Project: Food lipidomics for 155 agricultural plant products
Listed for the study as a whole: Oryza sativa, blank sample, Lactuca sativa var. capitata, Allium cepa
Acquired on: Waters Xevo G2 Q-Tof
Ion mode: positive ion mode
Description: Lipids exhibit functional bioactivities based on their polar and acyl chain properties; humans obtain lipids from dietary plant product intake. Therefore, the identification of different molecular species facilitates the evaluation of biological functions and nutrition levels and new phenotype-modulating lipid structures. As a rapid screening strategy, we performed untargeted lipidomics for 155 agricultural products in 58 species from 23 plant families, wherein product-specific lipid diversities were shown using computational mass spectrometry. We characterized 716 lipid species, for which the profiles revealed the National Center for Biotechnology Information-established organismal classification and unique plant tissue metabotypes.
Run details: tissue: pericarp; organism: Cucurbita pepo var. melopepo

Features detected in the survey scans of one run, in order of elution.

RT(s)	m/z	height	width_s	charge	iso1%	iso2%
722	392.292	5.4e2	3	-	-	-
722	371.317	4.5e2	1	-	-	-
722	689.484	4.1e2	3	-	-	-
722	671.463	3.4e2	2	-	-	-
722	694.448	2.9e2	3	-	-	-
722	338.346	3.6e2	1	-	-	-
723	714.491	3.8e2	3	-	-	-
723	167.036	3.5e2	1	-	-	-
723	241.713	2.8e2	2	-	-	-
723	1016.845	3.3e2	1	-	-	-
724	171.150	5.3e2	2	-	-	-
724	169.134	2.7e2	3	-	-	-
724	693.459	6.1e2	4	-	-	-
724	167.033	3.8e2	4	-	-	-
724	130.052	2.5e2	2	-	-	-
724	695.456	2.7e2	3	1	37	-
724	573.483	3.9e2	2	-	-	-
724	169.128	2.5e2	3	-	-	-
725	199.169	4.6e2	3	-	-	-
726	710.471	4.4e2	2	-	-	-
726	171.148	5.3e2	2	-	-	-
726	702.516	3.2e2	1	-	-	-
727	711.480	3.1e2	1	-	-	-
727	149.937	4.9e2	2	-	-	-
727	199.174	3.2e2	3	-	-	-
727	130.049	3.2e2	3	-	-	-
727	688.493	1.0e3	10	-	-	-
727	279.093	3.3e2	2	-	-	-
727	338.344	2.7e2	2	-	-	-
727	756.559	2.8e2	2	-	-	-
727	171.128	2.6e2	2	-	-	-
728	234.050	3.8e2	2	-	-	-
728	265.134	3.1e2	2	-	-	-
728	279.164	4.2e2	3	-	-	-
729	710.469	6.5e2	4	-	-	-
729	712.501	4.6e2	4	-	-	-
729	171.152	4.1e2	2	-	-	-
729	893.540	3.0e2	1	1	75	-
729	392.286	6.6e2	2	-	-	-
730	279.157	4.2e2	3	-	-	-
730	427.380	2.8e2	2	-	-	-
731	693.442	3.6e2	2	1	47	-
731	711.482	3.2e2	3	-	-	-
731	710.490	5.7e2	1	-	-	-
731	689.490	5.3e2	3	1	63	-
731	392.278	4.4e2	2	-	-	-
731	338.340	3.9e2	4	-	-	-
731	279.152	2.9e2	2	-	-	-
732	171.150	4.5e2	1	-	-	-
732	167.037	4.2e2	6	-	-	-
732	129.103	4.1e2	3	-	-	-
732	129.108	4.0e2	2	-	-	-
732	207.165	2.7e2	2	-	-	-
732	209.083	3.8e2	3	-	-	-
732	712.493	4.0e2	1	-	-	-
732	427.384	3.1e2	2	-	-	-
733	130.049	2.8e2	2	-	-	-
733	970.948	2.6e2	2	-	-	-
733	190.958	1.0e3	5	-	-	-
733	693.447	4.0e2	2	-	-	-
733	871.583	3.2e2	6	-	-	-
733	230.250	3.1e2	2	-	-	-
733	111.093	2.5e2	2	-	-	-
734	690.492	1.1e3	2	-	-	-
734	710.487	3.8e2	2	1	62	-
734	573.498	4.5e2	2	-	-	-
734	575.493	3.7e2	1	-	-	-
734	199.174	2.8e2	3	-	-	-
734	129.099	6.5e2	1	-	-	-
734	392.293	4.3e2	4	-	-	-
734	717.526	3.0e2	3	-	-	-
735	241.206	4.9e2	2	-	-	-
735	671.446	3.1e2	2	-	-	-
735	971.947	3.5e2	3	-	-	-
736	190.956	9.4e2	2	-	-	-
736	279.159	4.5e2	5	-	-	-
736	893.527	3.1e2	1	-	-	-
736	695.448	2.6e2	2	-	-	-
736	690.508	4.4e2	3	-	-	-
736	427.379	3.7e2	1	-	-	-
736	688.489	1.0e3	12	1	54	-
736	690.474	4.0e2	2	-	-	-
736	970.932	3.5e2	4	-	-	-
736	573.491	2.6e2	5	-	-	-
736	413.276	2.6e2	5	-	-	-
737	712.495	6.3e2	3	-	-	-
737	710.477	6.1e2	5	-	-	-
737	129.104	4.5e2	4	-	-	-
737	693.434	3.9e2	3	-	-	-
737	169.132	3.1e2	4	-	-	-
737	392.288	9.0e2	1	-	-	-
737	689.507	4.2e2	2	-	-	-
737	971.932	4.1e2	2	-	-	-
738	756.553	3.3e2	2	1	19	-
738	279.164	3.9e2	2	-	-	-
738	279.090	2.6e2	2	-	-	-
739	190.959	1.1e3	12	-	-	-
739	695.455	2.5e2	2	-	-	-
739	715.424	2.5e2	3	-	-	-
739	712.481	5.3e2	5	-	-	-
